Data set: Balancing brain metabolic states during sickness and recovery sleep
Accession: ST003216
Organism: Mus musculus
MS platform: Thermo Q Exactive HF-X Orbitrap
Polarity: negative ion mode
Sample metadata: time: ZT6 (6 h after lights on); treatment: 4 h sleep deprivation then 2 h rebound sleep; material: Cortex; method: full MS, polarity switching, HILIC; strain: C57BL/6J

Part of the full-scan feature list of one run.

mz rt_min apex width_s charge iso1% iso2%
171.1389 18.67 1.6e6 78 - - -
129.0556 18.67 4.9e5 393 - - -
78.9590 18.69 2.8e6 7 - - -
112.0515 18.69 1.7e6 19 - - -
726.7936 18.71 1.2e6 123 - - -
174.9525 18.71 8.6e5 35 - - -
174.9745 18.73 7.0e5 5 - - -
219.1752 18.75 3.0e6 9 - - -
93.0012 18.77 1.0e6 12 - - -
216.9251 18.77 9.5e5 91 - - -
94.9928 18.79 6.8e5 8 - - -
98.0246 18.79 5.2e5 99 - - -
113.0243 18.79 2.9e5 138 - - -
550.8425 18.84 5.9e5 89 - - -
93.0344 18.86 4.0e6 23 - - -
143.1076 18.86 3.1e6 23 - - -
129.0919 18.86 2.4e6 23 - - -
113.0355 18.86 3.2e5 29 - - -
219.1752 18.88 2.9e6 22 - - -
78.9590 18.88 2.9e6 10 - - -
96.9695 18.88 2.2e6 45 - - -
179.0559 18.88 1.6e6 27 - - -
234.9357 18.88 1.5e6 112 - - -
101.0243 18.88 7.7e5 206 - - -
133.0141 18.88 3.3e5 42 - - -
112.0515 18.90 1.9e6 26 - - -
146.0457 18.90 4.2e5 67 - - -
124.0402 18.90 2.6e5 61 - - -
109.0405 18.92 9.5e5 36 - - -
83.0250 18.92 9.1e5 14 - - -
106.0409 18.92 8.3e5 34 - - -
132.0300 18.92 5.3e5 178 - - -
136.0514 18.92 5.0e5 16 - - -
80.9746 18.92 4.6e5 152 - - -
68.0140 18.92 4.4e5 7 - - -
122.0358 18.92 3.6e5 10 - - -
125.0354 18.92 3.3e5 19 - - -
107.0249 18.92 3.1e5 8 - - -
148.0515 18.92 2.7e5 14 - - -
121.0405 18.92 2.7e5 46 - - -
